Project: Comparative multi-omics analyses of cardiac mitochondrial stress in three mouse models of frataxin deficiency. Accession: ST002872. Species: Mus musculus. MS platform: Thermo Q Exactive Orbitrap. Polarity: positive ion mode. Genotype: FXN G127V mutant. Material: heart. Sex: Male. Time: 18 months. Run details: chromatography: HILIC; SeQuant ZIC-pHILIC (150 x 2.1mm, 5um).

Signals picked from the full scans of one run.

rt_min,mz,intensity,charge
5.34,634.171,4.8e4,-
5.34,429.080,3.5e4,-
5.34,136.055,3.5e4,-
5.34,375.051,3.5e4,-
5.34,611.185,3.5e4,-
5.34,369.046,3.1e4,-
5.34,102.034,3.1e4,-
5.34,261.120,2.7e4,-
5.36,177.088,1.5e5,-
5.36,454.024,4.8e4,-
5.36,264.127,4.3e4,-
5.36,73.028,4.1e4,-
5.36,269.173,3.8e4,-
5.36,178.050,3.5e4,-
5.36,164.107,3.3e4,-
5.36,426.093,3.2e4,-
5.36,121.974,2.9e4,-
5.36,238.108,2.5e4,-
5.38,107.967,1.5e5,-
5.38,136.056,7.0e4,-
5.38,309.131,5.8e4,-
5.38,373.078,4.1e4,-
5.38,191.082,3.2e4,-
5.38,210.112,3.2e4,-
5.38,200.143,3.0e4,-
5.38,140.045,2.9e4,-
5.38,141.139,2.5e4,-
5.40,479.192,1.5e5,1
5.40,164.092,1.5e5,-
5.40,268.076,1.3e5,-
5.40,609.125,1.2e5,1
5.40,448.075,1.2e5,-
5.40,427.005,1.1e5,-
5.40,424.031,1.0e5,-
5.40,636.143,9.7e4,-
5.40,557.168,9.3e4,1
5.40,573.148,6.8e4,-
5.40,617.191,6.0e4,-
5.40,413.103,5.4e4,-
5.40,178.072,5.2e4,-
5.40,389.058,4.5e4,-
5.40,192.944,4.5e4,-
5.40,140.143,4.2e4,-
5.40,330.066,4.1e4,-
5.40,348.032,3.9e4,-
5.40,435.072,3.5e4,-
5.40,429.002,3.3e4,-
5.40,331.112,3.2e4,-
5.40,250.051,3.2e4,-
5.42,407.099,3.2e5,-
5.42,186.074,3.2e5,1
5.42,633.169,1.5e5,-
5.42,351.002,2.9e4,-
5.42,129.139,2.6e4,-
5.44,268.085,2.3e5,-
5.44,366.072,1.9e5,1
5.44,372.076,1.7e5,-
5.44,229.155,8.5e4,-
5.44,279.155,6.5e4,-
5.44,227.223,4.4e4,-
5.44,312.111,4.0e4,-
5.44,401.983,3.9e4,-
5.44,112.087,3.7e4,-
5.44,301.138,3.4e4,-
5.44,387.070,3.2e4,-
5.44,94.045,3.2e4,-
5.44,714.443,2.3e4,-
5.46,146.165,2.1e5,-
5.46,176.139,1.7e5,-
5.46,160.062,1.2e5,-
5.46,158.165,8.5e4,-
5.46,180.102,7.9e4,-
5.46,215.223,7.6e4,-
5.46,388.054,6.5e4,-
5.46,399.986,5.8e4,-
5.46,172.112,5.1e4,-
5.46,203.223,4.2e4,-
5.46,214.144,4.0e4,-
5.46,134.118,3.9e4,-
5.46,374.073,3.7e4,-
5.46,160.097,3.7e4,-
5.46,394.095,3.4e4,-
5.46,346.043,3.2e4,-
5.46,426.028,3.2e4,-
5.46,430.035,3.1e4,-
5.46,256.118,3.1e4,-
5.46,106.086,2.9e4,-
5.46,280.090,2.8e4,-
5.46,157.109,2.8e4,-
5.46,169.134,2.4e4,-
5.48,137.059,2.5e5,-
5.48,206.102,6.1e4,-
5.48,164.082,3.9e4,-
5.48,268.140,3.7e4,-
5.48,201.088,3.5e4,-
5.48,178.108,3.4e4,-
5.48,140.068,3.4e4,-
5.48,189.066,2.9e4,-
5.48,260.150,2.3e4,-
5.50,326.207,4.1e4,-
5.50,188.092,4.1e4,-
5.50,182.009,2.6e4,-
5.53,274.089,2.0e5,-
5.53,122.547,7.6e4,-
5.53,224.165,4.6e4,-
5.53,408.053,4.2e4,-
5.53,145.134,3.2e4,-
5.53,158.190,2.6e4,-
5.53,473.264,2.5e4,-
5.53,127.123,2.5e4,-
5.53,140.107,2.4e4,-
5.53,246.171,2.2e4,-
5.55,117.139,1.0e5,-
5.55,290.196,6.8e4,-
5.55,117.113,4.2e4,-
5.55,141.113,2.8e4,-
5.55,206.140,2.7e4,-
5.55,319.055,2.4e4,-
5.55,184.073,2.4e4,-
5.57,212.059,9.7e4,-
5.57,136.067,7.5e4,-
5.57,220.064,2.9e4,-
5.57,162.076,2.9e4,-
5.57,192.138,2.5e4,-
5.59,270.155,6.0e4,-
5.59,257.113,4.0e4,-
5.59,120.102,2.3e4,-
5.59,346.222,2.2e4,-
5.61,252.108,8.9e4,-
5.61,153.090,3.6e4,-
5.61,300.192,2.3e4,-
5.63,275.110,9.1e4,-
5.63,298.186,6.9e4,-
5.63,196.097,5.4e4,-
5.63,833.240,2.8e4,-
5.63,144.928,2.5e4,-
5.66,253.128,4.2e4,-
5.66,298.162,2.5e4,-
5.68,114.061,6.3e4,-
5.70,302.974,2.6e4,-
5.74,274.165,1.5e5,1
5.74,114.060,5.9e4,-
5.74,137.052,3.9e4,-
5.74,181.037,2.2e4,-
5.76,130.086,1.7e5,-
5.76,114.070,1.1e5,-
5.76,114.070,9.4e4,-
5.76,173.123,5.3e4,-
5.76,253.061,4.8e4,-
5.76,86.071,3.5e4,-
5.76,271.093,3.3e4,-
5.76,188.128,2.6e4,-
5.76,203.126,2.3e4,-
5.76,236.132,2.2e4,-
5.79,114.072,5.9e4,-
5.79,148.043,2.9e4,-
5.79,170.118,2.7e4,-
5.79,152.057,2.5e4,-
5.81,115.063,2.2e5,-
5.81,196.064,1.3e5,-
5.81,249.107,7.0e4,-
5.81,228.123,2.9e4,-
5.83,152.022,1.1e5,-
5.83,192.102,9.6e4,-
5.83,177.075,9.1e4,-
5.83,134.071,3.5e4,-
5.83,127.062,2.2e4,-
5.85,100.039,4.6e4,-
5.85,122.060,3.1e4,-
5.87,114.062,1.1e5,-
5.87,166.072,4.2e4,-
5.87,130.123,4.0e4,-
5.87,235.129,3.4e4,-
5.87,140.070,2.5e4,-
5.87,254.996,2.5e4,-
5.87,146.154,2.2e4,-
5.90,175.144,2.1e5,-
5.90,128.953,1.6e5,-
5.90,209.052,5.9e4,-
5.90,198.011,5.4e4,-
5.90,238.987,4.4e4,-
5.90,224.979,2.7e4,-
5.90,126.091,2.6e4,-
5.90,162.066,2.5e4,-
5.90,344.984,2.4e4,-
5.90,206.067,2.3e4,-
5.92,247.004,1.1e5,-
5.92,220.971,3.4e4,-
5.92,197.961,3.3e4,-
5.92,181.020,3.2e4,-
5.92,233.197,3.0e4,-
5.92,107.070,2.5e4,-
5.92,173.092,2.3e4,-
5.92,208.025,2.3e4,-
5.92,200.008,2.2e4,-
5.94,130.061,3.1e4,-
5.94,206.992,2.4e4,-
5.94,98.060,2.2e4,-
5.96,208.097,6.7e4,-
5.96,197.009,3.6e4,-
